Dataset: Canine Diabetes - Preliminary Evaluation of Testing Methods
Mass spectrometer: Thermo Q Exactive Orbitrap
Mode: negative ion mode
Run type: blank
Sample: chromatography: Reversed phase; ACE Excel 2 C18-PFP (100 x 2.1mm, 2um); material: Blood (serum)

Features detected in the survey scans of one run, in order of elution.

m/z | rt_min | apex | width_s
195.8110 | 2.87 | 5.0e4 | 31
89.0753 | 2.87 | 1.5e5 | 2
88.9011 | 2.88 | 1.1e5 | 2
183.0411 | 2.88 | 3.1e4 | 3
139.0513 | 2.89 | 3.2e4 | 2
374.9124 | 2.92 | 6.2e4 | 242
92.0066 | 2.94 | 1.7e5 | 13
208.9468 | 2.94 | 6.2e4 | 165
161.0456 | 2.96 | 5.7e4 | 5
88.8990 | 2.97 | 1.8e5 | 2
89.0750 | 2.98 | 1.8e5 | 2
88.9013 | 2.98 | 1.0e5 | 3
88.9652 | 2.99 | 2.2e5 | 15
89.0765 | 2.99 | 1.2e5 | 3
255.8220 | 3.03 | 6.2e4 | 12
88.8991 | 3.06 | 1.4e5 | 4
312.8952 | 3.06 | 4.8e4 | 57
78.9585 | 3.07 | 3.5e4 | 2
238.0912 | 3.07 | 4.2e4 | 4
89.0749 | 3.07 | 1.7e5 | 3
100.9879 | 3.08 | 1.5e5 | 28
88.9012 | 3.08 | 1.1e5 | 2
206.9725 | 3.12 | 4.6e4 | 111
117.0193 | 3.12 | 3.2e4 | 7
316.9477 | 3.14 | 3.1e4 | 14
88.8994 | 3.15 | 1.1e5 | 1
88.9012 | 3.16 | 6.7e4 | 3
256.9007 | 3.16 | 3.5e4 | 4
89.0096 | 3.17 | 2.3e5 | 20
231.9315 | 3.18 | 3.5e4 | 13
144.9776 | 3.19 | 4.2e4 | 44
244.9287 | 3.19 | 3.1e4 | 1
226.9276 | 3.20 | 3.3e4 | 17
89.0768 | 3.20 | 8.0e4 | 1
102.0195 | 3.24 | 3.1e4 | 14
229.9159 | 3.25 | 3.1e4 | 2
88.8991 | 3.28 | 1.5e5 | 2
89.0750 | 3.28 | 1.7e5 | 2
89.0771 | 3.29 | 6.1e4 | 1
93.0076 | 3.33 | 8.6e4 | 104
88.8990 | 3.33 | 9.8e4 | 2
89.0748 | 3.34 | 1.1e5 | 2
88.9007 | 3.35 | 8.9e4 | 2
89.0766 | 3.35 | 8.6e4 | 2
118.9922 | 3.35 | 3.6e4 | 23
119.9469 | 3.38 | 3.2e4 | 5
248.0871 | 3.38 | 3.6e4 | 4
150.9827 | 3.39 | 3.1e4 | 2
100.9879 | 3.39 | 1.6e5 | 20
254.0740 | 3.39 | 1.3e5 | 4
316.0443 | 3.40 | 4.2e4 | 4
180.0666 | 3.40 | 5.0e4 | 4
210.9721 | 3.40 | 3.4e4 | 3
88.8991 | 3.43 | 9.9e4 | 3
240.9105 | 3.44 | 1.0e5 | 239
344.8797 | 3.45 | 6.2e4 | 227
101.0072 | 3.46 | 3.1e4 | 2
196.9205 | 3.46 | 1.1e5 | 239
92.0066 | 3.47 | 1.5e5 | 5
89.0755 | 3.47 | 1.0e5 | 1
284.9175 | 3.49 | 8.2e4 | 261
330.9233 | 3.50 | 5.0e4 | 97
88.9012 | 3.52 | 1.3e5 | 2
197.8079 | 3.53 | 5.8e4 | 40
89.0097 | 3.53 | 2.5e5 | 29
92.0066 | 3.54 | 1.7e5 | 13
89.0751 | 3.55 | 2.0e5 | 2
88.8992 | 3.55 | 1.6e5 | 3
195.8110 | 3.55 | 4.3e4 | 11
310.9317 | 3.58 | 3.1e4 | 5
129.0194 | 3.60 | 9.7e4 | 11
117.9863 | 3.60 | 2.2e5 | 302
100.9879 | 3.62 | 1.5e5 | 12
89.0750 | 3.63 | 1.7e5 | 2
88.8990 | 3.63 | 1.6e5 | 2
89.0766 | 3.64 | 1.6e5 | 1
88.9011 | 3.64 | 1.3e5 | 1
113.0242 | 3.64 | 4.6e4 | 5
115.0400 | 3.64 | 3.1e4 | 7
145.0506 | 3.66 | 1.4e5 | 5
117.0192 | 3.68 | 3.3e4 | 3
255.8220 | 3.70 | 5.8e4 | 25
88.9652 | 3.70 | 2.3e5 | 3
92.0066 | 3.72 | 1.7e5 | 1
89.0750 | 3.72 | 1.5e5 | 2
88.8992 | 3.72 | 1.2e5 | 2
257.8191 | 3.72 | 4.8e4 | 21
92.0066 | 3.74 | 1.5e5 | 1
440.8851 | 3.76 | 3.4e4 | 3
89.0751 | 3.78 | 9.6e4 | 1
222.0961 | 3.80 | 8.1e4 | 5
88.9012 | 3.86 | 9.3e4 | 2
72.9925 | 3.87 | 2.7e5 | 93
117.0192 | 3.88 | 3.4e4 | 6
134.9937 | 3.90 | 3.1e5 | 279
88.8987 | 3.90 | 1.7e5 | 2
100.9879 | 3.90 | 1.6e5 | 15
89.0752 | 3.90 | 2.0e5 | 4
313.9459 | 3.90 | 3.0e4 | 9
89.0766 | 3.91 | 1.4e5 | 1
88.9008 | 3.91 | 1.2e5 | 1
524.8628 | 3.91 | 3.4e4 | 5
238.0911 | 3.91 | 4.2e4 | 4
340.9371 | 3.93 | 4.1e4 | 36
92.0066 | 3.97 | 1.7e5 | 14
256.9551 | 3.97 | 6.2e4 | 244
89.0100 | 3.98 | 2.4e5 | 6
440.8849 | 4.01 | 3.1e4 | 3
88.9657 | 4.03 | 2.3e5 | 7
89.0106 | 4.04 | 1.8e5 | 2
88.8990 | 4.04 | 1.1e5 | 2
89.0752 | 4.04 | 1.3e5 | 2
88.9011 | 4.05 | 9.1e4 | 3
117.0191 | 4.05 | 3.4e4 | 3
89.0765 | 4.06 | 5.4e4 | 2
117.0557 | 4.06 | 8.8e4 | 5
92.0066 | 4.07 | 1.6e5 | 13
302.8982 | 4.07 | 3.8e4 | 8
258.9149 | 4.07 | 3.5e4 | 3
150.9627 | 4.08 | 9.9e4 | 255
263.9392 | 4.08 | 3.9e4 | 13
89.0761 | 4.09 | 1.6e5 | 1
88.8993 | 4.10 | 1.3e5 | 3
89.0100 | 4.12 | 2.2e5 | 5
84.9903 | 4.13 | 1.8e5 | 389
231.9782 | 4.14 | 5.2e4 | 133
89.0751 | 4.14 | 1.0e5 | 1
94.9803 | 4.14 | 3.2e4 | 5
246.9704 | 4.15 | 6.9e4 | 144
88.8990 | 4.19 | 8.7e4 | 2
88.9013 | 4.20 | 6.9e4 | 4
434.8696 | 4.20 | 3.3e4 | 2
88.9651 | 4.20 | 2.2e5 | 7
117.0193 | 4.22 | 3.2e4 | 3
89.0758 | 4.23 | 1.1e5 | 4
92.0066 | 4.26 | 1.6e5 | 5
252.9837 | 4.26 | 3.6e4 | 3
89.0097 | 4.26 | 2.4e5 | 21
88.9654 | 4.27 | 2.2e5 | 2
216.9299 | 4.28 | 1.6e5 | 317
230.9756 | 4.29 | 3.9e4 | 31
246.9451 | 4.30 | 5.3e4 | 235
88.8993 | 4.33 | 1.3e5 | 1
92.0066 | 4.34 | 1.6e5 | 6
117.0193 | 4.34 | 3.4e4 | 4
229.9633 | 4.34 | 3.1e4 | 6
89.0749 | 4.35 | 1.3e5 | 2
88.9009 | 4.36 | 9.9e4 | 2
144.9777 | 4.36 | 4.6e4 | 21
524.8630 | 4.37 | 3.1e4 | 1
219.9492 | 4.39 | 3.7e4 | 12
198.9363 | 4.42 | 1.8e5 | 404
88.8993 | 4.47 | 8.0e4 | 2
310.9316 | 4.48 | 3.3e4 | 12
89.0095 | 4.51 | 2.2e5 | 6
88.8991 | 4.53 | 1.4e5 | 2
89.0748 | 4.54 | 1.6e5 | 2
88.9010 | 4.55 | 1.4e5 | 1
89.0767 | 4.55 | 1.3e5 | 1
308.9152 | 4.55 | 4.3e4 | 9
270.9943 | 4.56 | 3.2e4 | 4
334.9209 | 4.57 | 1.3e5 | 238
256.9009 | 4.57 | 3.4e4 | 9
230.9556 | 4.58 | 3.2e4 | 4
92.0066 | 4.60 | 1.7e5 | 20
89.0771 | 4.61 | 4.3e4 | 2
88.9652 | 4.63 | 2.4e5 | 19
258.9146 | 4.63 | 3.3e4 | 2
89.0748 | 4.65 | 1.8e5 | 2
88.8993 | 4.66 | 1.5e5 | 2
89.0770 | 4.66 | 1.0e5 | 1
313.9462 | 4.66 | 3.6e4 | 2
131.0349 | 4.68 | 6.5e4 | 5
117.0193 | 4.69 | 3.6e4 | 2
88.9665 | 4.72 | 1.9e5 | 3
92.0066 | 4.72 | 1.6e5 | 6
290.9333 | 4.72 | 3.6e4 | 9
88.8991 | 4.72 | 1.1e5 | 1
89.0752 | 4.73 | 1.3e5 | 2
88.9008 | 4.73 | 9.0e4 | 1
118.9922 | 4.73 | 3.1e4 | 3
260.8974 | 4.74 | 3.7e4 | 2
100.9879 | 4.75 | 1.7e5 | 52
352.9309 | 4.75 | 5.2e4 | 74
162.9883 | 4.75 | 4.7e4 | 41
231.9553 | 4.78 | 3.0e4 | 9
102.9487 | 4.79 | 3.2e4 | 9
88.9011 | 4.82 | 6.8e4 | 2
418.9028 | 4.83 | 2.2e5 | 253
307.9289 | 4.83 | 1.0e5 | 236
231.8946 | 4.85 | 3.6e4 | 24
244.9283 | 4.85 | 3.2e4 | 4
144.9449 | 4.86 | 3.8e4 | 19
89.0751 | 4.87 | 1.1e5 | 2
308.9302 | 4.87 | 3.9e4 | 2
92.0066 | 4.88 | 1.6e5 | 7
88.8992 | 4.88 | 1.2e5 | 1
172.9702 | 4.89 | 5.8e4 | 243
118.9922 | 4.89 | 3.5e4 | 8
222.9471 | 4.91 | 1.1e5 | 244
203.9830 | 4.91 | 4.4e4 | 3
88.9646 | 4.93 | 2.1e5 | 4
88.8995 | 4.93 | 8.7e4 | 1
157.9787 | 4.94 | 3.9e4 | 23
152.9585 | 4.95 | 4.2e4 | 51
88.8990 | 4.96 | 9.6e4 | 1
290.9482 | 4.98 | 5.3e4 | 235
180.9989 | 4.99 | 4.3e4 | 92
89.0757 | 4.99 | 1.1e5 | 1
88.9010 | 4.99 | 8.1e4 | 1
229.9634 | 5.00 | 3.1e4 | 3
100.9879 | 5.01 | 1.6e5 | 13
88.9656 | 5.02 | 2.3e5 | 5
156.9626 | 5.06 | 4.6e4 | 262
92.0066 | 5.08 | 1.7e5 | 17
89.0749 | 5.10 | 1.1e5 | 2
88.8993 | 5.10 | 1.0e5 | 1
256.9009 | 5.11 | 3.1e4 | 10
89.0767 | 5.12 | 4.9e4 | 2
142.9751 | 5.14 | 3.1e4 | 3
100.9879 | 5.15 | 1.6e5 | 17
530.8799 | 5.16 | 4.4e4 | 45
268.9526 | 5.17 | 8.2e4 | 248
88.8989 | 5.18 | 1.3e5 | 3
89.0751 | 5.19 | 1.8e5 | 2
118.9873 | 5.19 | 7.7e4 | 299
117.0193 | 5.24 | 3.6e4 | 3
88.9006 | 5.28 | 9.7e4 | 3
144.9777 | 5.29 | 4.6e4 | 48
92.0066 | 5.30 | 1.8e5 | 7
186.9648 | 5.31 | 2.5e5 | 313
117.0192 | 5.32 | 3.2e4 | 4
89.0754 | 5.35 | 1.6e5 | 2
88.8986 | 5.35 | 8.6e4 | 2
88.9010 | 5.36 | 8.5e4 | 2
89.0097 | 5.36 | 2.4e5 | 20
111.9733 | 5.36 | 5.1e4 | 52
176.9359 | 5.36 | 8.1e4 | 275
252.9837 | 5.36 | 3.1e4 | 15
114.9896 | 5.37 | 3.2e4 | 1
260.8975 | 5.39 | 3.1e4 | 2
82.9538 | 5.43 | 3.4e4 | 11
240.9278 | 5.44 | 1.5e5 | 325
172.9404 | 5.45 | 2.8e5 | 359
88.8994 | 5.45 | 7.3e4 | 1
117.0192 | 5.45 | 3.4e4 | 3
92.0066 | 5.47 | 1.7e5 | 4
100.9879 | 5.49 | 1.6e5 | 28
88.9653 | 5.50 | 2.4e5 | 19
88.8988 | 5.52 | 6.9e4 | 3
89.0748 | 5.52 | 1.1e5 | 1
328.9075 | 5.55 | 5.2e4 | 84
88.8989 | 5.57 | 8.2e4 | 1
89.0097 | 5.58 | 2.5e5 | 10
308.9304 | 5.58 | 3.3e4 | 9
89.0745 | 5.58 | 1.1e5 | 1
89.0767 | 5.58 | 7.7e4 | 1
88.8987 | 5.62 | 1.2e5 | 3
89.0753 | 5.63 | 1.8e5 | 3
138.9649 | 5.63 | 5.7e4 | 240
88.9013 | 5.63 | 1.2e5 | 2
195.8108 | 5.64 | 3.1e4 | 2
88.8993 | 5.67 | 1.3e5 | 2
89.0762 | 5.67 | 1.3e5 | 2
92.0066 | 5.69 | 1.6e5 | 4
120.0019 | 5.71 | 4.1e4 | 6
89.0098 | 5.71 | 2.3e5 | 16
89.0750 | 5.71 | 8.2e4 | 1
88.9012 | 5.71 | 4.9e4 | 4
89.0750 | 5.75 | 9.5e4 | 2
92.0066 | 5.77 | 1.6e5 | 9
92.0251 | 5.77 | 5.4e4 | 6
100.9878 | 5.77 | 1.1e5 | 2
78.9585 | 5.79 | 3.2e4 | 8
88.8995 | 5.80 | 8.4e4 | 2
100.9879 | 5.80 | 1.2e5 | 5
89.0768 | 5.80 | 4.5e4 | 4
88.9654 | 5.82 | 2.0e5 | 13
189.9992 | 5.85 | 6.9e4 | 44
132.9950 | 5.86 | 9.8e4 | 4
288.9497 | 5.86 | 3.1e4 | 3
210.9721 | 5.87 | 5.6e4 | 4
100.9879 | 5.88 | 1.1e5 | 3
88.8991 | 5.89 | 9.8e4 | 1
184.9702 | 5.89 | 4.3e4 | 45
298.9166 | 5.89 | 2.0e5 | 10
174.0042 | 5.92 | 6.3e4 | 35
92.0250 | 5.92 | 1.1e5 | 8
92.0066 | 5.92 | 1.7e5 | 3
88.9013 | 5.92 | 7.7e4 | 5
98.0244 | 5.93 | 1.3e5 | 19
100.9878 | 5.93 | 1.0e5 | 2
89.0750 | 5.94 | 1.1e5 | 6
84.0087 | 5.94 | 2.4e5 | 12
92.0066 | 5.95 | 1.7e5 | 2
92.0250 | 5.95 | 1.2e5 | 1
88.8991 | 5.95 | 1.0e5 | 4
89.0772 | 5.96 | 4.7e4 | 1
92.0066 | 5.97 | 1.6e5 | 3
195.8110 | 6.00 | 3.1e4 | 5
230.8987 | 6.00 | 3.0e4 | 9
100.9879 | 6.00 | 7.6e4 | 2
92.0066 | 6.03 | 1.7e5 | 3
89.0764 | 6.04 | 9.0e4 | 2
100.9879 | 6.04 | 7.9e4 | 2
100.9879 | 6.06 | 7.0e4 | 1
75.0082 | 6.06 | 1.7e5 | 91
137.9808 | 6.07 | 3.5e4 | 49
92.0066 | 6.07 | 1.7e5 | 2
89.0749 | 6.09 | 1.1e5 | 5
92.0250 | 6.09 | 1.7e5 | 7
131.0350 | 6.09 | 1.2e5 | 4
88.8991 | 6.10 | 1.1e5 | 3
115.9989 | 6.10 | 8.4e4 | 60
155.0099 | 6.10 | 8.2e4 | 39
88.9011 | 6.11 | 7.6e4 | 2
89.0767 | 6.11 | 7.2e4 | 1
92.0066 | 6.11 | 1.6e5 | 2
149.0090 | 6.12 | 7.6e4 | 43
92.0250 | 6.12 | 1.8e5 | 4
127.9992 | 6.12 | 7.9e4 | 37
100.9880 | 6.12 | 7.8e4 | 17
112.9988 | 6.13 | 2.4e5 | 642
92.0066 | 6.13 | 1.6e5 | 2
231.0257 | 6.13 | 6.2e4 | 40
112.0039 | 6.14 | 1.9e5 | 64
201.0151 | 6.14 | 7.9e4 | 41
89.0101 | 6.14 | 1.4e5 | 20
88.8991 | 6.15 | 5.9e4 | 2
185.0203 | 6.15 | 4.9e4 | 30
92.0066 | 6.18 | 1.6e5 | 1
88.8991 | 6.19 | 6.8e4 | 1
159.0662 | 6.20 | 1.6e5 | 3
89.0763 | 6.20 | 5.7e4 | 2
101.0243 | 6.20 | 5.3e4 | 10
88.9012 | 6.20 | 5.2e4 | 1
92.0250 | 6.20 | 1.9e5 | 3
158.0094 | 6.20 | 8.1e4 | 52
97.0654 | 6.20 | 4.0e4 | 3
160.0250 | 6.21 | 5.6e4 | 56
89.0748 | 6.23 | 7.2e4 | 4
109.0042 | 6.23 | 3.9e4 | 59
92.0250 | 6.24 | 1.9e5 | 1
92.0066 | 6.24 | 1.7e5 | 4
88.9655 | 6.24 | 1.4e5 | 15
146.0096 | 6.24 | 1.1e5 | 58
88.8994 | 6.24 | 7.3e4 | 3
211.9811 | 6.25 | 5.8e4 | 52
170.8332 | 6.25 | 3.4e4 | 9
89.0772 | 6.25 | 3.3e4 | 2
148.0251 | 6.26 | 1.5e5 | 56
142.0146 | 6.26 | 1.0e5 | 62
173.0202 | 6.26 | 3.3e4 | 22
92.0250 | 6.26 | 2.0e5 | 1
103.0146 | 6.26 | 1.6e5 | 94
316.0220 | 6.26 | 4.2e4 | 3
238.0792 | 6.27 | 1.5e5 | 3
164.0717 | 6.27 | 3.9e4 | 2
368.0368 | 6.27 | 3.1e4 | 2
99.0197 | 6.27 | 1.3e5 | 27
300.0494 | 6.27 | 1.1e5 | 3
187.0360 | 6.27 | 9.7e4 | 54
231.9553 | 6.27 | 7.0e4 | 40
117.0193 | 6.28 | 5.4e4 | 88
139.0149 | 6.29 | 1.1e5 | 67
144.0302 | 6.29 | 1.0e5 | 61
215.0310 | 6.29 | 4.5e4 | 48
305.9416 | 6.30 | 3.4e4 | 44
92.0066 | 6.31 | 1.6e5 | 2
118.0145 | 6.31 | 2.0e5 | 91
115.0148 | 6.32 | 7.3e4 | 126
92.0066 | 6.33 | 1.8e5 | 3
169.0254 | 6.33 | 1.2e5 | 59
132.0302 | 6.34 | 1.5e5 | 83
89.0762 | 6.38 | 5.3e4 | 2
92.0066 | 6.38 | 1.8e5 | 2
88.9009 | 6.38 | 3.7e4 | 3
136.9323 | 6.41 | 5.2e4 | 126
92.0066 | 6.42 | 1.6e5 | 1
92.0250 | 6.42 | 2.1e5 | 11
89.0102 | 6.42 | 1.1e5 | 7
89.0751 | 6.45 | 5.0e4 | 2
92.0066 | 6.47 | 1.8e5 | 8
333.1277 | 6.48 | 3.5e4 | 2
261.9516 | 6.48 | 3.8e4 | 56
112.0151 | 6.50 | 3.7e4 | 85
173.0455 | 6.50 | 1.7e5 | 3
88.9656 | 6.50 | 9.8e4 | 8
92.0250 | 6.50 | 2.2e5 | 5
102.0195 | 6.50 | 1.4e5 | 84
126.0197 | 6.52 | 8.0e4 | 74
226.0469 | 6.53 | 4.1e4 | 52
217.9617 | 6.53 | 3.7e4 | 89
89.0750 | 6.54 | 4.5e4 | 1
157.0254 | 6.55 | 1.4e5 | 75
197.8079 | 6.55 | 3.4e4 | 11
171.0411 | 6.56 | 1.2e5 | 68
153.0305 | 6.56 | 9.7e4 | 71
242.0418 | 6.56 | 5.7e4 | 58
105.0191 | 6.56 | 3.2e4 | 69
